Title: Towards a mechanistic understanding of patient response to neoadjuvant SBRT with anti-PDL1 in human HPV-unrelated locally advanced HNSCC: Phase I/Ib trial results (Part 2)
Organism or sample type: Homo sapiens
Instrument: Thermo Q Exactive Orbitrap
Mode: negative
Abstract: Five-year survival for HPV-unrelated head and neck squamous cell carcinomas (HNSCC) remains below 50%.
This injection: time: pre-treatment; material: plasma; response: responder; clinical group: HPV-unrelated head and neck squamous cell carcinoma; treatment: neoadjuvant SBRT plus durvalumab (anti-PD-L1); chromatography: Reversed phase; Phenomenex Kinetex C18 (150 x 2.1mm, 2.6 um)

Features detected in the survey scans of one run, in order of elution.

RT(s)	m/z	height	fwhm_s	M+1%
233	237.871	7.5e4	16	-
233	346.993	5.2e4	18	-
233	164.010	4.7e4	11	-
233	193.023	4.5e4	11	-
233	236.870	4.5e4	15	-
233	147.029	3.8e4	8	-
233	199.170	3.7e4	11	-
233	112.987	1.9e4	9	-
233	201.892	1.9e4	4	-
233	345.001	1.8e4	7	-
233	309.856	1.4e4	7	-
233	219.087	1.4e4	4	-
233	231.087	1.2e4	3	-
233	248.973	1.0e4	4	-
234	238.870	7.6e4	15	-
234	239.871	4.3e4	16	-
234	306.960	1.9e4	11	-
234	213.185	1.7e4	10	-
234	262.819	1.2e4	11	-
234	301.238	8.2e3	2	-
234	240.870	1.0e5	21	-
234	196.894	7.7e4	8	-
234	133.013	4.1e4	14	-
234	171.909	1.8e4	8	-
234	162.019	1.5e4	23	-
234	306.857	1.1e4	8	-
234	219.175	9.0e3	6	-
234	111.007	8.9e4	13	-
234	234.872	6.3e4	15	-
234	174.946	5.3e4	29	-
234	173.008	4.3e4	10	-
234	176.935	3.1e4	9	-
234	175.071	1.6e4	21	-
234	184.985	1.5e4	14	-
234	104.017	1.0e4	4	-
234	181.013	9.9e3	4	-
234	198.953	8.5e3	4	-
236	242.872	4.3e4	15	-
236	246.939	1.3e4	10	-
236	116.042	1.0e4	6	-
236	155.107	9.8e3	2	-
236	221.121	1.1e5	19	8
236	184.954	4.4e4	7	-
236	290.945	4.1e4	6	-
236	143.914	2.7e4	10	-
236	207.105	2.3e4	19	-
236	632.173	2.2e4	6	39
236	312.855	1.8e4	5	-
236	110.071	1.5e4	22	-
236	98.965	1.2e4	13	-
236	138.895	1.1e4	10	-
236	161.008	1.0e4	4	-
236	183.102	8.5e3	3	-
236	294.831	1.4e5	7	30
236	217.853	5.8e4	10	-
236	214.859	2.6e4	10	-
236	354.852	1.5e4	10	-
236	310.855	1.4e4	7	-
236	674.182	1.0e4	5	-
236	147.019	1.0e4	7	-
236	130.050	7.6e3	4	-
237	66.010	1.7e4	12	-
237	292.837	1.6e4	5	-
237	334.797	1.5e4	9	-
237	234.819	1.4e4	7	-
237	202.928	1.3e4	9	-
237	158.949	1.0e4	7	-
237	80.010	1.4e4	15	-
237	114.055	1.1e4	3	-
238	296.828	1.7e4	7	-
238	173.995	8.9e3	4	-
238	138.889	5.3e4	12	-
238	244.939	4.0e4	9	-
238	294.993	2.5e4	9	-
238	140.001	7.3e3	3	-
239	340.796	2.2e4	9	-
239	156.959	1.9e4	8	-
239	426.022	2.9e4	18	-
239	200.949	2.3e4	10	-
239	218.852	1.8e4	9	-
239	337.796	1.5e4	10	-
239	161.912	1.4e4	9	-
239	256.846	1.2e4	11	-
239	434.724	1.2e4	19	-
239	176.894	1.0e4	13	-
239	336.795	9.9e3	5	-
239	159.938	8.3e3	5	-
240	192.910	6.4e4	13	-
240	136.897	3.3e4	5	-
240	338.795	1.9e4	12	-
240	161.889	9.3e3	3	-
240	230.104	9.2e3	5	-
240	163.889	8.6e3	3	-
240	339.796	1.2e4	9	-
241	131.043	1.6e4	17	-
241	291.083	1.6e4	13	-
241	237.089	1.1e4	5	-
241	208.934	1.0e4	8	-
241	243.100	1.0e4	5	-
241	151.069	9.9e3	10	-
241	170.046	9.7e3	8	-
241	342.798	9.0e3	6	-
241	134.054	7.8e3	3	-
241	130.058	7.6e3	4	-
241	114.038	7.4e3	3	-
241	119.060	7.2e4	26	-
241	117.003	1.8e4	28	-
241	103.029	1.4e4	18	-
241	89.013	8.8e4	24	-
241	108.038	1.1e4	14	-
241	97.028	1.0e4	4	-
241	122.974	9.1e3	7	-
241	197.082	8.1e3	5	-
242	505.988	2.2e4	13	-
242	144.110	1.3e4	11	-
242	123.066	1.3e4	18	-
242	344.999	9.9e3	5	-
242	150.055	9.8e3	14	-
242	101.974	8.8e3	2	-
242	229.084	7.2e3	3	-
242	172.070	9.5e3	5	-
243	171.076	1.1e4	14	-
243	272.883	7.3e4	15	-
243	108.044	2.1e4	30	-
243	273.883	1.8e4	12	-
243	129.044	1.6e4	22	-
243	210.925	1.6e4	25	-
243	119.043	1.6e4	20	-
243	369.982	1.5e4	17	-
243	232.978	1.4e4	24	-
243	93.021	1.2e4	12	-
243	184.875	1.1e4	6	-
243	149.082	9.8e3	14	-
243	190.888	9.3e3	7	-
243	215.093	9.2e3	3	-
243	196.868	9.2e3	5	-
243	173.496	8.7e3	3	-
243	111.044	8.0e3	3	-
243	149.060	8.0e3	5	-
243	118.028	7.3e3	5	-
243	99.005	1.6e5	16	-
243	131.035	1.1e5	17	-
243	100.984	8.8e4	17	-
243	115.005	5.4e4	32	-
243	156.920	4.2e4	16	-
243	74.960	4.0e4	11	-
243	213.001	4.0e4	19	-
243	116.971	3.9e4	10	-
243	138.909	3.2e4	17	-
243	178.972	2.5e4	19	-
243	94.924	2.3e4	12	-
243	118.950	2.2e4	17	-
243	76.957	1.8e4	13	-
243	174.886	1.4e4	15	-
243	166.956	1.3e4	5	-
243	118.968	1.3e4	16	-
243	155.107	1.1e4	7	-
243	196.928	1.0e4	5	-
244	154.927	2.0e4	24	-
245	181.008	3.4e4	8	-
245	142.061	8.2e3	3	-
245	246.981	1.4e4	7	-
246	83.032	3.9e4	26	-
246	198.965	2.0e4	9	-
246	220.913	1.7e4	10	-
246	182.988	1.6e4	9	-
246	123.038	1.3e4	22	-
246	200.944	9.3e3	8	-
246	176.983	9.9e4	12	-
246	149.046	6.5e4	17	-
246	166.993	5.9e4	8	-
246	135.055	5.1e4	21	-
246	94.028	4.9e4	27	-
246	164.956	4.7e4	11	-
246	178.061	4.4e4	20	-
246	202.073	2.8e4	12	-
246	190.073	2.5e4	11	-
246	188.938	2.2e4	6	-
246	96.044	2.1e4	31	-
246	151.061	2.0e4	17	-
246	180.925	1.9e4	9	-
246	143.035	1.7e4	20	-
246	153.066	1.6e4	24	-
246	219.088	1.4e4	12	-
246	222.936	1.4e4	7	-
246	199.062	1.4e4	13	-
246	190.061	1.4e4	19	-
246	155.035	1.4e4	17	-
246	208.920	1.4e4	8	-
246	164.977	1.3e4	13	-
246	167.056	1.3e4	15	-
246	178.962	1.3e4	13	-
246	209.004	1.2e4	7	-
246	164.963	1.1e4	13	-
246	141.984	8.6e3	21	-
246	189.041	8.2e3	10	-
246	78.917	7.9e3	12	-
246	197.082	7.8e3	3	-
246	163.061	1.2e5	13	7
246	162.066	6.8e4	18	-
246	162.959	4.9e4	9	-
246	166.061	4.4e4	20	-
246	190.954	4.2e4	9	-
246	184.949	2.8e4	9	-
246	152.938	2.7e4	16	-
246	206.897	2.5e4	8	-
246	193.072	2.4e4	21	-
246	240.945	2.4e4	13	-
246	178.902	2.1e4	10	-
246	156.954	2.1e4	9	-
246	147.055	1.8e4	21	-
246	238.834	1.6e4	19	-
246	204.088	1.6e4	11	-
246	122.966	1.5e4	7	-
246	168.077	1.5e4	16	-
246	118.941	1.5e4	14	-
246	230.104	1.3e4	5	-
246	228.089	1.3e4	13	-
246	152.082	1.3e4	23	-
246	207.088	1.2e4	14	-
246	203.057	1.1e4	20	-
246	232.083	1.1e4	7	-
246	176.057	8.6e3	11	-
246	114.988	8.3e3	6	-
246	185.046	8.0e3	4	-
246	272.958	7.9e3	3	-
246	145.097	7.8e3	14	-
247	204.970	3.1e4	9	-
247	254.961	2.3e4	12	-
247	228.931	2.1e4	6	-
247	194.988	1.9e4	9	-
247	216.088	1.8e4	14	-
247	176.046	1.5e4	22	-
247	234.983	1.2e4	13	-
247	142.995	1.0e4	5	-
247	168.972	1.0e4	4	-
247	259.007	7.9e3	4	-
247	187.062	3.6e4	15	-
247	232.965	3.1e4	7	-
247	280.989	1.3e4	8	-
247	217.072	1.3e4	14	-
247	172.051	1.3e4	17	-
247	215.093	9.8e3	3	-
247	295.004	8.3e3	6	-
247	132.038	7.4e3	4	-
248	134.972	1.2e5	17	-
248	121.039	1.1e5	20	-
248	102.955	7.4e4	14	-
248	152.977	7.2e4	9	-
248	218.949	5.1e4	8	-
248	111.055	3.4e4	31	-
248	144.922	3.1e4	26	-
248	92.927	2.8e4	13	-
248	179.056	2.6e4	18	-
248	128.958	2.3e4	10	-
248	104.952	2.3e4	12	-
248	85.039	1.8e4	19	-
248	180.972	1.8e4	9	-
248	150.961	1.7e4	9	-
248	149.054	1.5e4	17	-
248	124.058	1.5e4	21	-
248	188.057	1.5e4	18	-
248	139.061	1.4e4	19	-
248	157.011	1.4e4	16	-
248	92.013	1.4e4	20	-
248	137.054	1.4e4	24	-
248	149.071	1.1e4	15	-
248	142.948	1.1e4	7	-
248	253.217	9.5e3	6	-
248	139.014	8.5e3	3	-
248	191.056	2.2e4	19	-
248	142.061	1.1e4	15	-
248	147.019	9.5e3	15	-
248	126.066	8.3e3	11	-
249	160.050	4.5e4	17	-
249	214.073	2.0e4	13	-
249	126.055	1.7e4	31	-
249	200.057	1.3e4	14	-
249	158.035	1.2e4	22	-
249	99.055	1.1e4	12	-
249	122.974	1.1e4	14	-
249	154.935	1.1e4	20	-
249	220.083	8.2e3	5	-
249	200.954	6.4e3	3	-
249	181.072	1.1e4	14	-
249	214.939	1.0e4	14	-
249	184.915	1.0e4	13	-
249	160.934	9.3e3	8	-
249	218.068	7.9e3	3	-
249	155.946	7.6e3	20	-
249	91.002	7.6e3	2	-
250	112.050	1.3e4	18	-
250	171.076	1.2e4	12	-
250	194.939	1.3e4	25	-
250	163.967	9.4e3	14	-
250	131.081	8.1e3	8	-
250	170.046	7.7e3	3	-
250	183.102	6.8e3	3	-
253	97.028	7.5e3	4	-
253	231.937	2.8e4	18	-
253	130.086	9.1e3	15	-
253	190.887	8.9e3	14	-
254	209.067	8.0e3	9	-
254	163.050	7.3e3	10	-
254	123.008	7.3e3	10	-
254	117.019	6.9e3	3	-
254	118.028	6.2e3	4	-
255	115.002	1.1e4	6	-
255	402.994	9.0e3	16	-
255	208.072	8.0e3	2	-
255	76.002	7.1e3	4	-
255	182.988	7.0e3	4	-
255	196.072	6.9e3	9	-
256	96.976	2.8e4	2	-
256	172.141	9.3e3	8	-
256	153.041	7.7e3	10	-
256	144.029	7.2e3	8	-
256	142.982	5.3e3	6	-
256	136.897	1.2e4	6	-
256	139.039	7.7e3	4	-
256	338.988	7.7e3	12	-
256	154.050	6.9e3	6	-
256	133.922	5.8e3	15	-
257	130.956	6.0e3	13	-
257	131.045	1.1e4	8	-
258	117.019	1.0e4	6	-
259	106.048	6.8e3	17	-
259	166.025	5.2e3	5	-
260	96.976	2.8e4	6	-
260	103.029	6.6e3	7	-
260	216.013	4.7e3	8	-
260	79.016	4.5e3	5	-
262	325.818	7.7e3	7	-
262	120.895	6.8e3	21	-
262	156.997	5.7e3	7	-
262	180.972	5.6e3	9	-
262	150.001	4.9e3	3	-
262	299.957	4.6e3	4	-
262	178.858	5.7e3	3	-
263	76.957	5.9e3	12	-
263	118.028	5.1e3	24	-
263	96.976	2.5e4	2	-
263	217.853	7.9e3	18	-
263	121.059	7.2e3	7	-
263	148.014	7.0e3	23	-
263	256.865	5.1e3	7	-
264	131.045	9.1e3	5	-
264	145.014	6.2e3	7	-
264	159.939	5.1e3	5	-
264	109.022	5.1e3	3	-
265	188.904	7.0e3	4	-
265	100.014	5.9e3	13	-
265	157.024	4.8e3	6	-
265	145.024	4.5e3	4	-
266	163.025	4.6e3	12	-
266	139.039	6.3e3	8	-
267	198.905	4.2e3	5	-
270	144.044	7.4e3	13	-
270	109.022	5.1e3	5	-
270	181.072	5.1e3	7	-
271	92.963	7.1e3	13	-
271	149.054	6.1e3	11	-
271	214.949	5.0e3	9	-
271	184.072	5.0e3	15	-
271	269.212	4.9e3	4	-
271	227.830	4.9e3	6	-
271	266.834	6.2e3	14	-
271	172.062	5.6e3	9	-
271	148.039	5.5e3	6	-
271	346.055	5.2e3	9	-
271	133.059	4.9e3	5	-
271	176.935	4.5e3	4	-
271	202.073	4.2e3	3	-
272	152.885	8.4e3	25	-
272	212.849	6.6e3	5	-
272	105.029	6.4e3	5	-
272	110.969	5.2e3	7	-
272	178.858	5.1e3	5	-
272	154.086	4.7e3	4	-
272	123.044	4.1e3	6	-
274	365.003	4.8e3	4	-
274	150.055	6.9e3	10	-
274	102.008	5.8e3	7	-
274	202.073	5.6e3	15	-
274	86.006	5.2e3	15	-
274	124.954	5.0e3	8	-
274	177.859	5.0e3	6	-
275	145.014	7.6e3	16	-
275	106.016	6.4e3	24	-
275	139.039	6.5e3	10	-
275	145.061	6.0e3	17	-
275	156.954	5.5e3	9	-
275	93.000	5.2e3	13	-
276	139.075	5.0e3	6	-
276	119.946	4.3e3	3	-
276	92.013	4.2e3	7	-
276	131.035	1.9e4	3	-
276	122.974	5.9e3	6	-
277	83.995	5.3e3	13	-
277	142.995	5.6e3	10	-
